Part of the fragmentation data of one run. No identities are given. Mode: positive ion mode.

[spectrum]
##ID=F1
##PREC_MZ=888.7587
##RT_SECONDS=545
m/z	Abundance
259.2061	2
261.2237	3
313.2711	1
549.4844	2
571.4760	6
573.4879	7
574.4815	1
575.5018	8
577.5191	4
587.4644	1
588.4798	2
589.4724	10
589.5274	1
590.4849	8
591.4869	10
593.5068	3
597.4895	12
599.5050	5
600.5049	3
601.5099	8
602.5236	3
603.5201	2
615.5131	2
616.5063	1
715.6013	2
835.7218	2
851.0634	2
853.7248	100
871.7314	8
888.7551	74

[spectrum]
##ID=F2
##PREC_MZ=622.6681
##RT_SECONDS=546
m/z	Abundance
268.3001	85
269.8845	2
282.3123	2
286.3107	13
340.3563	2
354.3755	37
604.6354	100
605.6132	2
605.6309	2
620.6642	2
620.6940	2

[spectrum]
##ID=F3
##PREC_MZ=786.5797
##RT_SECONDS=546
m/z	Abundance
165.0910	7
184.0728	4
358.2176	70
429.3734	1
784.0948	1
786.5844	100

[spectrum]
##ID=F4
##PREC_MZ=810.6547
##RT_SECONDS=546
m/z	Abundance
184.0732	65
253.2171	3
337.2730	4
358.2158	21
369.3527	3
465.4007	4
489.3904	9
513.3835	3
513.4183	4
523.4660	6
537.4537	18
543.4360	2
565.4813	13
569.4656	8
573.4794	7
597.5074	3
599.4998	7
623.4887	6
627.5283	5
751.5159	3
751.5587	3
751.5952	3
793.6320	7
793.6880	8
808.0653	6
808.0834	3
810.6547	100

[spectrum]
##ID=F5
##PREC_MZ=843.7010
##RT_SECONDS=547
m/z	Abundance
179.1408	2
184.0720	3
195.0363	2
235.1702	1
237.2189	1
277.2151	12
295.2324	1
311.2677	1
549.4587	1
549.4899	28
551.5253	1
561.4497	6
561.4816	1
565.4756	2
575.4985	1
587.4656	28
589.4857	20
615.4963	8
615.5218	3
615.5509	1
825.7565	2
836.6475	3
843.7051	100

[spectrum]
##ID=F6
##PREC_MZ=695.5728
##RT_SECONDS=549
m/z	Abundance
135.1187	1
161.1320	1
175.1457	1
243.2073	1
254.2533	1
287.2719	1
309.2397	6
327.2458	7
367.3388	1
369.3542	15
408.2549	1
578.7045	2
579.5306	2
579.5508	1
580.5356	75
597.4772	1
599.4940	1
635.3277	1
678.5082	1
678.5650	1
695.5824	100

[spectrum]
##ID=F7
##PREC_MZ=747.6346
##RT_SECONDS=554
m/z	Abundance
59.0652	12
184.0709	3
184.0834	7
474.3633	6
524.4725	6
687.5646	7
747.6277	100

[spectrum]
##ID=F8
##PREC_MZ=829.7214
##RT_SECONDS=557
m/z	Abundance
184.0730	6
243.2094	1
261.2206	5
285.1222	1
310.1974	1
313.2753	3
317.2525	3
499.4424	1
545.4738	1
551.5056	13
551.5344	1
553.5039	1
563.4102	1
565.4217	5
573.4843	21
576.7684	1
601.5104	2
602.5239	2
618.0162	1
624.5013	1
770.4794	2
794.6234	1
809.1752	1
811.5585	1
811.7151	14
812.6517	1
812.6872	1
826.9736	1
829.7153	100

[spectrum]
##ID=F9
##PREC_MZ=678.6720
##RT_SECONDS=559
m/z	Abundance
184.0707	1
238.2254	4
252.2635	3
264.2706	42
266.2465	6
282.2826	20
292.3069	8
360.2230	2
396.4240	6
580.5363	23
636.5457	2
637.5835	12
642.6467	10
660.6646	100
660.6966	2

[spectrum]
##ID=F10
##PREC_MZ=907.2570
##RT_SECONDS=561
m/z	Abundance
147.0644	1
207.0352	4
221.0840	2
221.1005	1
222.0826	1
281.0513	3
282.0504	1
282.0604	1
295.0959	1
341.0151	6
342.0184	3
342.0584	1
355.0686	4
355.0931	1
356.0677	4
393.0343	1
416.0356	1
429.0891	9
430.0870	5
430.1129	1
503.1068	3
893.6764	1
893.7183	12
893.7564	3
907.2586	100

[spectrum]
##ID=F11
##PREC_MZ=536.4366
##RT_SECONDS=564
m/z	Abundance
145.1027	28
147.1163	8
157.0997	25
158.1087	3
159.1142	14
183.1159	6
185.1349	7
187.1468	9
221.1313	7
375.3092	13
444.3818	53
536.4344	100

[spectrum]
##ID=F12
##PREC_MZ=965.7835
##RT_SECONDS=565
m/z	Abundance
116.9718	1
195.0363	6
291.2104	1
310.2169	1
429.3741	1
445.3493	1
602.5122	1
602.5399	1
603.5431	5
604.5117	2
604.5284	3
604.5506	8
620.5286	1
626.5165	2
645.4966	1
647.5034	2
649.5204	3
650.5012	3
652.5305	1
665.5167	2
670.5663	1
845.5539	2
897.7399	3
919.6655	3
919.7203	22
930.7346	2
930.7610	14
930.8069	2
948.7696	10
948.8352	3
965.7827	100

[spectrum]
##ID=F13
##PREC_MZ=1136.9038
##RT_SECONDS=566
m/z	Abundance
151.0778	1
195.0386	1
263.2442	2
359.2675	2
361.2731	2
387.2470	1
403.2526	2
405.2504	1
417.3756	4
417.4131	1
421.2641	4
423.2825	4
482.3779	3
557.3822	6
685.5267	1
703.5195	29
720.5452	2
965.7450	1
1136.9059	100

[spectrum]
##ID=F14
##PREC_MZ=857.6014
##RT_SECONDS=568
m/z	Abundance
59.0649	3
116.9706	3
195.0364	100
663.5679	8
762.5173	12
780.5483	4
792.5517	7
797.4551	9
843.6390	22
857.6022	37

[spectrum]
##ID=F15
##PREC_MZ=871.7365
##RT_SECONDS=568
m/z	Abundance
195.0366	1
277.2180	5
565.4814	1
575.5031	1
577.5151	9
589.4832	11
591.4948	2
615.4946	19
617.5202	1
864.6916	1
868.8887	1
868.9526	1
871.7299	100

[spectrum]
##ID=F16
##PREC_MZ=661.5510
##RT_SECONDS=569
m/z	Abundance
293.2085	15
661.5498	100

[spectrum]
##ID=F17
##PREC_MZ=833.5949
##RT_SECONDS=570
m/z	Abundance
184.0723	3
195.0355	15
355.0952	1
371.0520	2
521.4576	3
549.4912	5
550.5399	3
603.5269	2
604.5394	2
650.5218	7
757.5729	1
773.5926	4
774.5149	2
774.5741	5
774.5993	3
815.6508	2
819.6343	21
819.6868	4
833.5873	100

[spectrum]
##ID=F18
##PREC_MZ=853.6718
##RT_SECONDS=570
m/z	Abundance
184.0729	22
543.4501	25
571.4675	51
582.4556	26
773.5436	15
836.6786	100

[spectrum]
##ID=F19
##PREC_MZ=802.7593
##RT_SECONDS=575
m/z	Abundance
161.1317	8
184.0734	10
263.2374	4
501.3921	8
502.3946	19
503.4061	41
505.4234	29
507.4397	14
520.5080	11
521.4467	4
522.5245	22
527.4062	11
528.4132	23
529.4125	27
531.4395	7
538.5172	5
540.5324	8
543.4348	4
545.4514	10
547.4697	8
548.5466	4
557.4540	4
561.4824	6
573.4895	16
575.5161	3
577.5159	13
578.5214	67
579.5244	100
587.4996	6
601.5193	91
603.5331	5
784.5782	20
784.7572	21
785.6641	11
795.6409	26
800.1436	4

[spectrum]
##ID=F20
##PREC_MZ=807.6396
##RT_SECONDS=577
m/z	Abundance
184.0719	12
185.0784	4
552.1895	1
601.5042	1
624.4918	4
722.4802	1
744.4662	3
748.4948	2
772.6552	1
807.6420	100

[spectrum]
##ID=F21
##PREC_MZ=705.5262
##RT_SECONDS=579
m/z	Abundance
97.1027	1
135.1182	1
145.1037	2
149.1320	1
247.2394	3
263.2398	5
265.2535	11
293.2771	2
343.2581	1
349.2730	3
359.2663	7
369.2420	4
403.2482	3
405.2639	4
423.2725	31
435.2452	4
705.5272	100

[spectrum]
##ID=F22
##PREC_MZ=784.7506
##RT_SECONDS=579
m/z	Abundance
125.0007	3
184.0726	75
262.2501	3
264.2657	16
496.3494	3
502.4938	5
502.5121	6
784.7501	100

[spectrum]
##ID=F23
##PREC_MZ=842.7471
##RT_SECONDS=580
m/z	Abundance
207.1752	2
245.2250	1
261.2234	3
263.2369	3
337.2732	5
339.2888	3
469.4032	1
523.4650	1
543.4396	14
545.4550	100
547.4700	23
569.4503	2
571.4702	38
573.4845	8
574.4870	3
575.4995	6
577.5117	2
597.4813	1
599.5020	54
601.5173	54
602.5193	3
603.5236	3
807.6850	5
825.6933	49
840.0321	3

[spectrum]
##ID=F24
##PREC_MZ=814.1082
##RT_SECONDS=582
m/z	Abundance
184.0736	100
532.5282	14
599.4889	61
604.0358	61
619.0001	31
620.0057	47
620.0236	47
799.6573	88

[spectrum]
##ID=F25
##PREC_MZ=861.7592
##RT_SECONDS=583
m/z	Abundance
123.1185	1
217.1950	1
237.2151	1
259.2135	3
262.2526	1
277.2184	1
311.2580	2
313.2740	6
314.2772	3
547.4819	2
548.4750	4
549.4871	59
550.4911	100
551.5008	12
552.5063	30
553.3213	1
570.4860	3
572.4840	2
573.4940	3
574.4930	4
575.5098	3
576.5070	3
577.5296	6
578.5204	14
581.4426	1
585.4523	3
587.4591	4
588.4629	9
590.4796	2
602.5369	2
603.4742	1
604.5385	1
607.3893	1
801.4134	1
826.6925	3
844.7106	33

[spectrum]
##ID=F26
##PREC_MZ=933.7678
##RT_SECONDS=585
m/z	Abundance
59.0654	9
602.5266	1
847.6532	2
848.6791	83
873.7003	14
873.7590	2
875.6998	8
875.7369	1
879.7449	2
915.7419	1
930.8421	1
933.7620	100

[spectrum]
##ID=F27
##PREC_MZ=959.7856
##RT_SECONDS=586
m/z	Abundance
59.0641	6
133.9825	1
827.6423	1
827.6705	1
873.6968	2
874.6949	100
899.7070	2
899.7518	2
942.7842	1
947.7000	6
956.7158	1

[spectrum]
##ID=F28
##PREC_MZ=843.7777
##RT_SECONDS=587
m/z	Abundance
243.2099	5
259.2053	3
261.2211	9
262.2266	4
285.2432	5
311.2575	8
312.2611	4
337.2733	6
338.2760	4
521.4556	17
522.4594	23
543.4407	11
544.4421	20
545.4559	36
546.4592	62
547.4713	52
548.4749	100
549.4871	23
550.4903	42
569.4541	10
570.4580	27
571.4706	32
572.4749	71
573.4843	15
574.4894	33
575.5034	5
576.5045	13
597.4860	21
598.4900	53
599.4995	13
600.5049	33
601.5183	8
602.5197	23
808.6889	15
826.6990	96
841.0479	8

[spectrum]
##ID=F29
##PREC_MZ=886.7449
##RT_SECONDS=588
m/z	Abundance
247.2366	1
257.1913	1
259.2118	1
275.1937	1
311.2590	1
313.2749	2
337.2793	1
339.2886	2
549.4861	1
551.5073	2
569.4510	1
571.4691	1
573.4685	1
573.4929	2
575.5020	51
577.4647	1
577.5176	50
587.4578	1
589.4857	1
599.5027	5
601.5173	5
601.5632	1
603.5339	3
613.4819	4
613.5048	1
615.4973	1
703.5477	1
851.7161	3
868.7947	1
869.7231	17
886.7424	100

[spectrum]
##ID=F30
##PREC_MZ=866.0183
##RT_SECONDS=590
m/z	Abundance
313.2756	4
517.4170	11
547.4667	14
548.4725	14
550.4892	14
550.5190	9
551.4913	34
552.4904	37
566.4850	26
567.4994	12
569.4518	3
575.4979	25
576.5077	28
577.5125	77
577.5439	15
578.5173	100
578.5665	3
579.5169	26
589.5143	15
592.4926	18
592.5201	9
597.4904	22
603.5327	6
604.5352	18
604.5701	9
605.5361	33
606.5375	22
848.7044	18
848.7393	4
851.7007	11
851.7306	36

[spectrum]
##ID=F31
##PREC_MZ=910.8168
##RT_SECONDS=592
m/z	Abundance
59.0651	24
60.0831	3
245.2290	4
275.2019	3
317.2486	4
337.2719	8
337.2889	4
547.4780	3
571.4521	4
573.4828	11
575.4995	5
577.5268	5
595.4728	15
597.4846	100
598.1373	5
599.4987	97
601.4888	5
601.5179	23
605.5411	8
611.4631	18
613.4886	8
615.5035	5
623.4947	16
623.5243	4
625.5096	5
825.6839	47
831.5266	7
850.7081	6
859.7350	8
875.6961	6
875.7319	3
877.7258	13
893.6218	6
893.7211	82

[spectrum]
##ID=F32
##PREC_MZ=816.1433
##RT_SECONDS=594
m/z	Abundance
184.0751	25
217.0136	2
264.2665	13
309.2928	2
324.9069	8
427.0088	35
427.0305	5
428.0099	21
428.0224	24
603.0193	12
603.0372	13
604.0302	100
621.0343	21
622.0151	22
622.0413	50
798.0577	63

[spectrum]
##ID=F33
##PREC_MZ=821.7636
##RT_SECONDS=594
m/z	Abundance
265.2453	3
519.4440	5
520.4423	22
521.4493	49
522.4552	87
523.4615	100
524.4653	74
525.4760	7
526.4789	9
545.4542	4
546.4566	26
547.4615	53
548.4697	82
549.4767	75
550.4788	66
551.4898	11
552.4899	9
573.4946	5
574.4874	27
575.4916	54
576.4965	64
577.5078	35
578.5099	33
602.5229	10
603.5214	21
604.5249	22
605.5472	4
606.5383	4
786.6954	9
803.6943	4
804.7029	41

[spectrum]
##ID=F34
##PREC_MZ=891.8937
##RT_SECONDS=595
m/z	Abundance
314.2755	3
315.2791	2
403.3494	2
404.3628	3
428.3582	3
445.3711	2
446.3769	2
462.3920	2
551.5015	11
573.4792	10
574.4866	9
574.5077	3
575.4952	4
576.5070	9
577.5162	29
578.5214	59
579.5247	100
580.5281	69
590.4759	3
591.4808	3
592.5120	4
602.5244	4
603.5282	5
604.5350	5
617.5046	7
618.5106	8
620.5342	3
635.4822	5
833.7092	3
849.6971	9
856.7499	3
862.7138	4
873.7485	7
874.7449	39
874.8169	2
891.9028	2

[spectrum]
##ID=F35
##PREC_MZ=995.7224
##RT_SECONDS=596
m/z	Abundance
116.9683	4
168.9846	4
195.0358	100
311.2410	3
313.2686	3
573.4828	4
593.2676	3
623.5005	4
647.4756	5
647.5004	21
648.5084	28
649.5190	27
650.5162	38
672.4944	3
672.5248	3
673.5161	5
674.5320	11
698.5166	9
849.6997	10
850.7069	10
851.6829	3
875.6976	7
905.6536	3
978.7442	5
978.7798	16
995.7130	51

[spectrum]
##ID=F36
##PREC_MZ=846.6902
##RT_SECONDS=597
m/z	Abundance
95.0883	1
121.1021	1
237.2206	1
261.2207	3
262.2256	3
263.2371	3
264.2406	3
285.2438	1
311.2574	2
312.2613	2
313.2705	1
338.2769	2
545.4557	6
546.4588	19
546.7382	1
547.4688	47
548.4747	97
549.4781	100
550.4894	25
551.4941	23
571.4732	5
572.4753	17
573.4816	35
574.4902	61
575.4937	73
576.5048	9
577.5056	10
599.5013	11
600.5055	45
601.5095	60
602.5222	7
603.5240	9
811.7042	9
828.7115	5
829.7163	63
844.0611	4

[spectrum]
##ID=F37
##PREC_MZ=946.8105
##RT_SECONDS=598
m/z	Abundance
313.2535	4
337.2751	8
339.2891	4
340.2921	4
575.4831	5
597.4884	29
598.4910	4
599.4993	62
600.5076	27
601.5112	24
623.5013	14
624.5041	18
625.5110	27
626.5245	7
627.5248	9
646.4901	5
647.4916	10
647.5623	4
648.5086	7
649.5183	100
650.5198	5
651.5330	35
675.5221	4
911.7432	7
929.7557	79
943.7888	4

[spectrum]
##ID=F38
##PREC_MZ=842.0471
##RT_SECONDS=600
m/z	Abundance
184.0729	19
237.2405	36
261.2258	67
299.2565	24
552.5035	33
561.4771	22
571.4785	44
573.4894	72
579.5259	100
599.4894	34
630.0121	23
659.5119	12
827.7178	66

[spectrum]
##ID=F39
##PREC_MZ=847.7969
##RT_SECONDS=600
m/z	Abundance
245.2233	4
261.2202	4
262.2233	6
263.2283	4
312.2607	4
313.2714	6
314.2796	4
546.4535	9
547.4662	28
548.4720	43
549.4832	62
550.4869	100
551.4941	58
552.4981	47
571.4744	4
572.4724	18
573.4796	51
574.4861	85
575.4938	59
576.4996	64
577.5117	18
578.5153	17
600.5069	10
601.5079	27
602.5190	28
603.5215	15
604.5325	12
812.7194	12
830.7214	93
845.0832	9

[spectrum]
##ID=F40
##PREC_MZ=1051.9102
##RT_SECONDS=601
m/z	Abundance
125.0004	2
159.1191	1
173.1290	1
184.0738	18
195.0372	2
201.1661	1
203.1760	1
263.2345	2
265.2693	1
269.2227	1
337.2730	4
339.2906	1
478.2589	1
573.4841	7
575.5092	4
597.5181	1
599.5007	17
601.5118	10
601.5516	1
621.4685	4
621.5002	3
623.5013	12
625.5096	5
647.5170	3
649.5077	3
677.5490	1
769.6624	4
795.6536	2
795.6782	1
875.7125	1
885.7206	1
903.7355	3
920.7512	3
1000.8362	1
1033.9130	3
1051.9113	100

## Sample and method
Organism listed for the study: Homo sapiens/Rattus norvegicus
Run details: method: QTOF positive mode
Data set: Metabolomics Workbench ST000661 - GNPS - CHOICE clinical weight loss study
